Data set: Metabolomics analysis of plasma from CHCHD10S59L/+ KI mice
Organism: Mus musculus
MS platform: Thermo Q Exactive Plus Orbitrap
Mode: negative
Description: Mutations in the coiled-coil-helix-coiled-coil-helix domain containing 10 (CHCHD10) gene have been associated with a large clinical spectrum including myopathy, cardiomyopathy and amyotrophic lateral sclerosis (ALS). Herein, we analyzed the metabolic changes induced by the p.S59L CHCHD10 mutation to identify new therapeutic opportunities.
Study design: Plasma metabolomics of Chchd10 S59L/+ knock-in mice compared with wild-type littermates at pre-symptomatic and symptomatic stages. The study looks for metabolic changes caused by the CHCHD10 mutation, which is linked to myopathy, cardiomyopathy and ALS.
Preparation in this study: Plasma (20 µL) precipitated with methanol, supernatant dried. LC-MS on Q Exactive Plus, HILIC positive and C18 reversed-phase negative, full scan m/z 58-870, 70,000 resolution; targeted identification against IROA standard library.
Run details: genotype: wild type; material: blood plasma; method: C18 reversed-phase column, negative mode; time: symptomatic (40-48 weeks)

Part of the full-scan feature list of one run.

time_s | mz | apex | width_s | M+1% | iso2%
49 | 146.045 | 2.4e6 | 2 | 7 | -
49 | 85.028 | 2.2e6 | 1 | - | -
50 | 124.006 | 5.4e7 | 4 | 2 | 4
50 | 119.034 | 2.9e7 | 4 | 5 | 1
50 | 161.045 | 2.4e7 | 4 | 7 | 1
50 | 71.012 | 1.9e7 | 3 | 3 | -
50 | 145.061 | 1.4e7 | 5 | 6 | -
50 | 143.034 | 1.3e7 | 4 | 7 | -
50 | 118.050 | 5.2e6 | 4 | 6 | -
50 | 131.034 | 4.6e6 | 4 | 5 | -
50 | 59.012 | 4.0e6 | 4 | - | -
50 | 325.126 | 3.0e6 | 4 | 14 | -
50 | 130.061 | 2.5e6 | 2 | 4 | 8
50 | 310.126 | 2.4e6 | 3 | 10 | 10
50 | 304.071 | 1.7e6 | 4 | 15 | -
50 | 125.023 | 1.2e6 | 4 | - | -
50 | 179.055 | 1.7e8 | 4 | 7 | 1
50 | 89.023 | 5.2e7 | 4 | 3 | 1
50 | 113.023 | 1.9e7 | 4 | 5 | -
50 | 101.023 | 1.6e7 | 4 | 4 | -
50 | 302.101 | 8.1e6 | 3 | 10 | 2
50 | 149.045 | 4.4e6 | 4 | 7 | -
50 | 87.007 | 3.7e6 | 4 | 4 | 3
50 | 298.115 | 3.1e6 | 4 | - | -
50 | 366.109 | 1.3e6 | 3 | - | -
50 | 225.061 | 8.0e7 | 4 | 9 | 2
50 | 367.105 | 6.2e6 | 3 | 11 | 2
50 | 181.071 | 5.4e6 | 3 | 7 | -
50 | 337.126 | 3.4e6 | 3 | 17 | -
50 | 157.061 | 3.1e6 | 3 | 8 | -
50 | 242.080 | 2.7e6 | 3 | 8 | -
50 | 85.028 | 2.2e6 | 2 | 7 | -
50 | 174.088 | 1.7e6 | 4 | - | -
50 | 370.089 | 1.7e6 | 3 | - | -
50 | 286.061 | 1.3e6 | 4 | 15 | -
51 | 146.045 | 2.0e6 | 2 | 6 | -
51 | 267.084 | 1.2e6 | 3 | 10 | -
51 | 412.031 | 5.6e6 | 4 | 17 | 4
51 | 195.051 | 1.3e7 | 3 | 6 | 1
51 | 193.035 | 4.7e6 | 3 | 8 | -
51 | 269.088 | 2.0e6 | 5 | - | -
52 | 157.036 | 1.2e7 | 3 | 4 | -
52 | 264.041 | 6.9e6 | 2 | - | -
52 | 165.040 | 3.9e6 | 4 | 8 | -
52 | 72.992 | 1.9e6 | 5 | - | -
52 | 200.017 | 1.3e6 | 3 | - | -
52 | 221.999 | 2.8e6 | 2 | 6 | -
52 | 237.974 | 2.1e6 | 2 | 7 | 9
52 | 88.039 | 1.9e6 | 4 | - | -
52 | 132.029 | 2.8e7 | 3 | 4 | 1
52 | 154.011 | 9.2e6 | 3 | 4 | -
52 | 135.029 | 1.6e7 | 3 | 4 | -
52 | 365.006 | 2.8e6 | 3 | 11 | -
52 | 277.973 | 2.0e6 | 4 | - | -
52 | 317.980 | 1.2e6 | 2 | 11 | -
53 | 88.039 | 1.6e6 | 1 | - | -
53 | 323.979 | 1.9e6 | 3 | 11 | -
53 | 279.090 | 1.2e6 | 2 | - | -
53 | 116.927 | 3.5e7 | 4 | - | -
53 | 115.920 | 1.4e7 | 2 | - | -
53 | 277.033 | 1.4e7 | 1 | 7 | 2
53 | 164.956 | 4.6e6 | 1 | - | -
53 | 117.928 | 4.2e6 | 4 | 8 | -
53 | 144.922 | 2.0e6 | 3 | - | -
53 | 329.945 | 2.0e6 | 1 | - | -
53 | 114.933 | 1.9e6 | 4 | - | -
53 | 251.989 | 1.8e6 | 1 | - | -
53 | 99.924 | 1.5e6 | 1 | - | -
53 | 180.930 | 1.2e6 | 1 | - | -
54 | 96.968 | 4.8e7 | 1 | - | -
54 | 78.958 | 7.1e6 | 1 | - | -
54 | 105.018 | 4.8e6 | 1 | - | -
54 | 75.007 | 1.5e6 | 3 | - | -
54 | 215.032 | 3.0e7 | 2 | 7 | 34
54 | 194.946 | 5.0e6 | 1 | - | -
54 | 216.928 | 4.9e6 | 1 | - | -
54 | 176.935 | 4.1e6 | 1 | - | -
54 | 196.894 | 2.8e6 | 1 | - | -
54 | 232.902 | 2.1e6 | 1 | - | -
54 | 278.982 | 1.8e6 | 1 | 10 | -
54 | 314.906 | 1.5e6 | 1 | - | -
54 | 154.927 | 5.7e6 | 1 | - | -
54 | 221.834 | 2.6e6 | 1 | - | -
54 | 170.901 | 2.0e6 | 1 | - | -
54 | 156.924 | 1.9e6 | 1 | - | -
54 | 303.921 | 1.6e6 | 1 | - | -
54 | 223.831 | 1.6e6 | 1 | - | -
54 | 259.808 | 1.6e6 | 1 | - | -
54 | 257.811 | 1.5e6 | 1 | - | -
54 | 259.023 | 1.4e6 | 2 | - | -
55 | 94.924 | 4.5e6 | 5 | - | -
55 | 132.945 | 3.3e6 | 2 | - | -
55 | 233.078 | 2.0e6 | 4 | 11 | -
55 | 173.092 | 1.3e6 | 2 | 8 | -
55 | 92.927 | 6.4e6 | 4 | - | -
55 | 108.901 | 3.7e6 | 4 | - | -
55 | 110.898 | 2.4e6 | 5 | - | -
55 | 199.037 | 2.1e6 | 2 | 6 | 38
55 | 196.811 | 1.9e6 | 10 | - | -
55 | 203.799 | 1.3e6 | 8 | - | -
56 | 197.807 | 1.3e8 | 11 | 2 | 51
56 | 195.811 | 1.0e8 | 11 | - | -
56 | 201.802 | 1.5e7 | 10 | - | -
56 | 193.815 | 6.2e6 | 10 | - | -
56 | 160.841 | 4.6e6 | 15 | - | -
56 | 89.023 | 1.6e6 | 2 | - | -
56 | 377.086 | 2.4e6 | 2 | 14 | 27
56 | 215.067 | 4.6e7 | 2 | 9 | 1
56 | 237.049 | 3.7e6 | 2 | 11 | -
56 | 253.023 | 2.2e6 | 2 | 9 | 6
57 | 203.067 | 2.1e6 | 2 | 8 | -
57 | 313.045 | 1.4e6 | 1 | - | -
57 | 162.838 | 4.5e6 | 14 | - | -
57 | 200.805 | 1.4e6 | 10 | - | -
57 | 164.835 | 1.2e6 | 9 | 11 | -
58 | 135.894 | 9.9e6 | 9 | - | -
59 | 241.758 | 1.3e7 | 7 | 2 | 70
59 | 174.839 | 2.8e6 | 7 | - | -
59 | 209.808 | 1.8e6 | 6 | - | -
59 | 285.708 | 1.4e6 | 5 | - | -
59 | 207.811 | 1.3e6 | 6 | - | -
59 | 287.706 | 1.2e6 | 5 | - | -
60 | 239.760 | 6.8e6 | 7 | - | -
60 | 153.868 | 3.9e6 | 13 | - | -
60 | 172.842 | 3.0e6 | 7 | - | -
60 | 134.894 | 8.5e7 | 11 | - | -
60 | 136.891 | 2.8e7 | 9 | - | -
60 | 132.899 | 4.3e6 | 11 | - | -
60 | 245.752 | 2.6e6 | 7 | 4 | 11
60 | 80.915 | 1.9e6 | 10 | - | -
60 | 137.891 | 3.2e6 | 9 | - | -
60 | 155.865 | 2.5e6 | 13 | - | -
61 | 78.918 | 1.9e6 | 10 | - | -
62 | 436.577 | 1.2e6 | 10 | - | -
62 | 133.013 | 1.2e6 | 6 | - | -
64 | 209.833 | 2.1e6 | 15 | - | -
65 | 205.839 | 5.9e6 | 15 | - | -
65 | 207.836 | 5.8e6 | 15 | - | -
65 | 157.862 | 2.0e6 | 16 | - | -
65 | 161.849 | 1.2e6 | 15 | - | -
65 | 163.846 | 1.1e6 | 15 | - | -
66 | 164.838 | 1.8e6 | 14 | - | -
66 | 162.842 | 1.9e6 | 15 | - | -
66 | 122.893 | 1.9e6 | 12 | 4 | 32
67 | 217.865 | 2.4e6 | 9 | - | -
67 | 215.868 | 3.8e6 | 8 | - | -
67 | 418.606 | 1.2e6 | 6 | - | -
68 | 231.045 | 1.3e6 | 5 | 11 | -
68 | 229.048 | 3.8e6 | 5 | - | -
68 | 61.987 | 6.3e6 | 8 | - | -
68 | 295.737 | 2.4e6 | 9 | 13 | -
68 | 434.580 | 1.8e6 | 10 | - | -
68 | 317.937 | 1.7e6 | 4 | - | -
68 | 432.583 | 1.6e6 | 10 | 6 | -
68 | 299.731 | 1.5e6 | 9 | 15 | -
68 | 241.793 | 1.2e6 | 5 | - | -
69 | 152.995 | 1.2e6 | 9 | - | -
70 | 297.734 | 2.9e6 | 8 | - | -
70 | 225.897 | 1.4e6 | 5 | - | -
70 | 239.077 | 1.3e6 | 4 | 10 | -
70 | 261.073 | 1.9e6 | 8 | 11 | -
70 | 112.984 | 1.4e6 | 3 | - | -
70 | 243.062 | 1.4e6 | 4 | 11 | -
71 | 321.966 | 1.3e6 | 4 | 10 | -
71 | 111.019 | 1.3e6 | 4 | 7 | -
72 | 443.921 | 1.3e6 | 6 | - | -
73 | 215.067 | 8.0e6 | 21 | - | -
73 | 213.889 | 2.2e6 | 3 | - | -
73 | 215.886 | 1.3e6 | 3 | - | -
73 | 231.967 | 3.2e6 | 3 | 7 | -
74 | 89.023 | 3.2e8 | 5 | 3 | 1
74 | 134.894 | 2.0e7 | 10 | - | -
74 | 233.078 | 1.1e7 | 21 | - | -
74 | 136.891 | 6.0e6 | 10 | - | -
74 | 152.001 | 4.4e6 | 9 | 4 | -
74 | 313.066 | 2.5e6 | 11 | - | -
74 | 346.000 | 3.1e6 | 19 | - | -
74 | 99.924 | 2.7e6 | 5 | - | -
74 | 578.081 | 1.8e6 | 15 | - | -
75 | 243.968 | 6.0e6 | 4 | - | -
75 | 110.975 | 1.5e6 | 7 | - | -
75 | 135.894 | 2.1e6 | 10 | 12 | 39
75 | 444.093 | 2.0e6 | 5 | 18 | -
75 | 188.949 | 1.4e6 | 5 | - | -
76 | 343.004 | 1.2e6 | 17 | - | -
77 | 688.998 | 5.1e6 | 16 | 29 | -
77 | 605.157 | 2.2e6 | 13 | - | -
77 | 637.090 | 4.6e6 | 13 | - | -
77 | 342.000 | 1.1e7 | 20 | - | -
78 | 343.995 | 1.6e8 | 20 | 12 | -
78 | 636.086 | 1.7e7 | 13 | - | -
78 | 115.920 | 1.4e7 | 10 | - | -
78 | 112.984 | 2.0e6 | 13 | - | -
78 | 116.920 | 1.7e6 | 6 | - | -
78 | 273.073 | 1.4e6 | 11 | - | -
78 | 167.020 | 8.8e6 | 5 | 6 | -
78 | 638.092 | 1.2e6 | 12 | - | -
79 | 459.113 | 4.2e6 | 5 | 21 | -
79 | 403.067 | 1.2e6 | 7 | - | -
80 | 291.084 | 5.0e8 | 12 | 11 | 2
80 | 340.001 | 1.3e6 | 16 | - | -
80 | 391.009 | 2.6e7 | 13 | 18 | 3
80 | 583.175 | 1.0e7 | 10 | 24 | 7
80 | 389.051 | 1.8e6 | 13 | - | -
80 | 99.924 | 1.2e6 | 6 | - | -
81 | 639.095 | 1.9e6 | 13 | 25 | 36
81 | 247.094 | 1.3e6 | 12 | - | -
82 | 389.015 | 1.3e6 | 13 | - | -
82 | 634.091 | 1.3e6 | 13 | - | -
82 | 132.922 | 1.4e6 | 8 | - | -
83 | 144.922 | 1.9e6 | 18 | - | -
85 | 115.920 | 1.1e7 | 8 | - | -
86 | 87.007 | 2.8e6 | 7 | 3 | -
86 | 191.019 | 4.5e7 | 5 | 6 | 1
87 | 111.008 | 3.8e6 | 6 | - | -
88 | 180.066 | 2.7e6 | 4 | 9 | -
88 | 347.003 | 2.0e6 | 25 | - | -
88 | 87.007 | 1.7e6 | 3 | - | -
91 | 356.993 | 3.0e6 | 5 | 13 | 3
91 | 352.997 | 8.1e6 | 5 | 10 | 56
92 | 168.835 | 1.8e6 | 6 | - | -
92 | 170.832 | 2.6e6 | 6 | - | -
93 | 172.829 | 1.4e6 | 6 | - | -
94 | 166.017 | 2.3e6 | 9 | - | -
95 | 285.990 | 3.1e6 | 22 | - | -
95 | 353.011 | 2.2e6 | 14 | - | -
98 | 151.025 | 5.9e6 | 4 | 6 | -
98 | 288.877 | 1.1e6 | 5 | 7 | 88
98 | 128.034 | 1.3e7 | 5 | 5 | -
99 | 117.018 | 3.2e6 | 4 | 5 | -
99 | 369.006 | 9.0e6 | 23 | 14 | -
100 | 197.808 | 7.5e6 | 11 | 2 | 45
100 | 195.811 | 5.8e6 | 11 | - | -
105 | 207.836 | 1.8e6 | 14 | - | -
105 | 205.839 | 1.8e6 | 14 | - | -
109 | 207.931 | 3.6e6 | 330 | - | -
109 | 235.926 | 4.8e6 | 332 | - | -
111 | 243.062 | 4.8e6 | 5 | 10 | 1
115 | 247.963 | 4.9e6 | 5 | 6 | 2
115 | 229.902 | 3.0e6 | 5 | 4 | 14
115 | 259.999 | 2.0e6 | 3 | 9 | 2
115 | 237.934 | 1.6e6 | 5 | 6 | 33
115 | 227.905 | 4.7e6 | 5 | - | -
116 | 103.039 | 1.7e7 | 4 | 5 | -
135 | 68.994 | 1.7e6 | 18 | - | -
140 | 103.039 | 6.2e6 | 7 | 4 | 1
159 | 96.959 | 2.0e7 | 61 | 0 | 5
162 | 241.883 | 1.3e6 | 61 | 2 | -
202 | 164.071 | 4.4e6 | 5 | 10 | -
267 | 144.066 | 1.2e6 | 6 | 6 | -
308 | 241.083 | 2.2e6 | 3 | 10 | 2
308 | 287.089 | 1.7e6 | 3 | 12 | 2
315 | 348.006 | 1.1e6 | 4 | 14 | -
316 | 203.082 | 1.8e7 | 3 | 12 | 1
316 | 271.071 | 2.3e6 | 4 | 15 | -
319 | 194.045 | 2.1e6 | 3 | 10 | -
326 | 117.055 | 2.4e6 | 9 | 5 | -
334 | 428.112 | 1.2e6 | 3 | 22 | 28
339 | 218.103 | 4.0e6 | 3 | 9 | 1
348 | 144.066 | 1.9e6 | 5 | 7 | -
353 | 115.039 | 2.2e6 | 10 | - | -
357 | 137.023 | 1.4e6 | 3 | 8 | -
361 | 181.050 | 3.3e6 | 4 | 9 | -
378 | 145.050 | 6.0e6 | 62 | 7 | -
395 | 158.081 | 1.2e6 | 4 | 8 | -
406 | 138.055 | 6.6e6 | 3 | 7 | 1
414 | 121.028 | 4.4e6 | 4 | 8 | 2
425 | 188.986 | 1.8e7 | 10 | 6 | 4
426 | 134.060 | 8.2e6 | 4 | 8 | -
427 | 178.050 | 1.3e8 | 4 | 10 | -
427 | 246.039 | 7.8e6 | 5 | 11 | 1
427 | 379.092 | 2.9e6 | 3 | 17 | 3
427 | 357.110 | 1.7e6 | 3 | 21 | -
427 | 277.977 | 1.2e6 | 3 | 10 | 19
428 | 200.092 | 2.9e6 | 8 | 10 | -
438 | 240.085 | 1.2e6 | 3 | - | -
438 | 172.097 | 1.7e7 | 3 | 9 | 1
439 | 180.033 | 1.2e6 | 7 | - | -
449 | 230.997 | 1.8e6 | 6 | 9 | 5
458 | 172.040 | 2.7e6 | 4 | 11 | -
460 | 159.065 | 3.5e6 | 27 | - | -
466 | 192.066 | 3.6e6 | 4 | 11 | -
474 | 158.081 | 2.4e6 | 4 | 8 | -
475 | 172.991 | 2.9e7 | 9 | 7 | 4
476 | 226.108 | 1.8e6 | 3 | 13 | -
478 | 241.119 | 3.9e6 | 3 | 11 | -
485 | 276.157 | 2.6e6 | 5 | 12 | -
485 | 280.144 | 1.7e6 | 5 | 12 | 29
485 | 290.173 | 1.1e7 | 5 | 13 | 1
487 | 158.081 | 4.4e6 | 4 | 8 | -
488 | 212.002 | 5.5e7 | 9 | 9 | 5
489 | 279.990 | 2.4e6 | 10 | 11 | -
489 | 110.975 | 1.7e6 | 10 | - | -
497 | 293.118 | 5.3e6 | 4 | 11 | 4
501 | 309.107 | 1.9e6 | 3 | 13 | 2
502 | 241.120 | 1.4e7 | 3 | 13 | 1
510 | 215.002 | 2.3e6 | 5 | 9 | -
510 | 221.947 | 2.0e6 | 153 | - | -
511 | 192.066 | 3.8e6 | 4 | 11 | -
513 | 172.097 | 2.9e6 | 4 | 9 | -
515 | 174.955 | 5.7e6 | 89 | - | -
516 | 115.920 | 1.3e7 | 139 | - | -
518 | 231.077 | 2.8e6 | 4 | 17 | -
518 | 208.095 | 2.4e6 | 4 | 14 | -
518 | 186.113 | 7.5e8 | 3 | 10 | -
518 | 125.096 | 8.9e6 | 4 | 10 | -
518 | 373.235 | 7.2e6 | 3 | 22 | 4
518 | 187.110 | 2.1e6 | 4 | - | -
518 | 395.217 | 1.3e7 | 3 | 23 | 3
518 | 222.090 | 3.4e6 | 3 | 8 | 30
518 | 244.072 | 2.7e6 | 4 | 13 | 31
518 | 142.123 | 1.3e6 | 4 | - | -
519 | 254.101 | 3.3e7 | 5 | 11 | -
519 | 286.039 | 1.3e7 | 3 | 11 | 4
519 | 204.066 | 2.7e6 | 6 | 15 | -
519 | 134.894 | 1.3e6 | 3 | - | -
519 | 456.158 | 1.2e6 | 2 | 25 | -
519 | 115.920 | 1.3e7 | 2 | - | -
519 | 188.117 | 3.6e6 | 3 | 17 | -
519 | 463.205 | 2.5e6 | 4 | 24 | -
519 | 457.188 | 1.7e6 | 3 | 28 | -
519 | 316.072 | 1.7e6 | 5 | - | -
520 | 214.108 | 2.0e6 | 6 | 16 | -
520 | 377.042 | 1.4e6 | 5 | - | -
520 | 331.037 | 1.2e6 | 5 | - | -
520 | 322.089 | 2.5e6 | 6 | 14 | -
522 | 144.045 | 8.3e6 | 3 | - | -
524 | 207.931 | 1.3e6 | 40 | - | -
525 | 221.947 | 2.2e6 | 61 | - | -
525 | 234.135 | 1.6e6 | 4 | 10 | -
525 | 216.124 | 1.6e6 | 5 | 11 | -
525 | 235.926 | 2.3e6 | 59 | - | -
526 | 145.050 | 1.3e6 | 53 | - | -
528 | 426.191 | 2.1e6 | 3 | 19 | 3
529 | 245.013 | 3.5e6 | 5 | 10 | 4
529 | 129.055 | 1.4e7 | 6 | 6 | -
529 | 164.035 | 2.2e6 | 4 | 9 | -
529 | 247.119 | 1.8e6 | 4 | 9 | 3
529 | 197.043 | 1.7e6 | 6 | 8 | -
530 | 245.093 | 2.8e6 | 3 | 14 | -
530 | 206.082 | 1.8e6 | 4 | 12 | -
530 | 226.108 | 2.7e6 | 5 | 11 | -
532 | 488.227 | 1.9e6 | 4 | 21 | 4
534 | 195.063 | 1.6e7 | 6 | 8 | 1
534 | 173.081 | 9.6e7 | 5 | 9 | 1
534 | 111.080 | 3.5e6 | 6 | 8 | -
535 | 369.154 | 1.2e6 | 4 | 18 | -
535 | 263.052 | 2.3e6 | 7 | 9 | -
535 | 172.097 | 2.2e6 | 3 | - | -
535 | 257.035 | 1.4e6 | 6 | - | -
537 | 206.082 | 1.5e6 | 3 | 13 | -
539 | 258.135 | 1.5e6 | 7 | - | -
540 | 226.108 | 1.9e6 | 5 | 13 | -
541 | 157.086 | 2.6e6 | 6 | 8 | -
542 | 220.955 | 2.2e6 | 3 | 5 | 1
542 | 121.028 | 3.8e6 | 5 | - | -
542 | 189.016 | 2.4e6 | 3 | 8 | -
543 | 210.113 | 1.8e6 | 4 | 11 | -
545 | 187.007 | 1.2e7 | 6 | - | -
545 | 129.055 | 1.3e7 | 6 | 6 | 1
545 | 197.043 | 1.7e6 | 6 | 9 | -
546 | 171.066 | 2.0e6 | 4 | 9 | -
551 | 204.066 | 5.8e6 | 3 | 11 | -
553 | 254.140 | 1.2e6 | 3 | 13 | -
558 | 186.113 | 1.4e6 | 5 | 9 | -
561 | 241.108 | 5.3e6 | 4 | 13 | 1
562 | 417.120 | 1.5e6 | 4 | 24 | 4
562 | 214.145 | 1.1e6 | 4 | - | -
562 | 246.992 | 1.7e6 | 6 | - | -
563 | 240.124 | 3.0e6 | 3 | 13 | -
564 | 217.108 | 1.4e6 | 6 | 12 | -
566 | 189.113 | 1.6e6 | 3 | 10 | -
567 | 200.129 | 1.2e7 | 3 | 11 | -
567 | 401.230 | 1.7e6 | 5 | 19 | -
567 | 268.117 | 1.2e6 | 3 | 11 | -
567 | 254.140 | 1.6e6 | 3 | 13 | -
568 | 297.099 | 7.1e6 | 4 | 14 | 2
570 | 137.023 | 4.0e6 | 5 | 7 | 1
570 | 261.135 | 2.7e6 | 4 | 13 | 2
573 | 238.072 | 1.1e6 | 3 | 15 | -
573 | 471.181 | 1.1e6 | 3 | 28 | 6
573 | 385.235 | 1.1e7 | 3 | 21 | 3
573 | 375.206 | 1.2e6 | 3 | 19 | 36
574 | 189.113 | 2.0e6 | 4 | 13 | -
574 | 243.124 | 1.9e6 | 5 | 15 | -
575 | 230.997 | 8.5e7 | 6 | 9 | 5
575 | 151.039 | 5.6e6 | 6 | 11 | -
575 | 298.985 | 1.9e6 | 6 | 12 | 6
576 | 161.045 | 1.1e6 | 543 | - | -
578 | 242.944 | 1.2e6 | 37 | 5 | -
581 | 371.219 | 6.4e6 | 3 | 20 | -
581 | 228.124 | 1.4e6 | 7 | - | -
581 | 457.165 | 1.6e6 | 3 | 29 | -
581 | 231.124 | 1.7e6 | 3 | 16 | -
581 | 361.191 | 1.4e6 | 3 | 16 | 26
582 | 187.097 | 2.8e8 | 4 | 10 | 1
582 | 209.079 | 3.8e7 | 5 | 10 | 1
582 | 224.129 | 1.1e7 | 4 | 13 | -
582 | 441.149 | 1.5e6 | 4 | - | -
582 | 125.096 | 9.9e6 | 4 | 9 | -
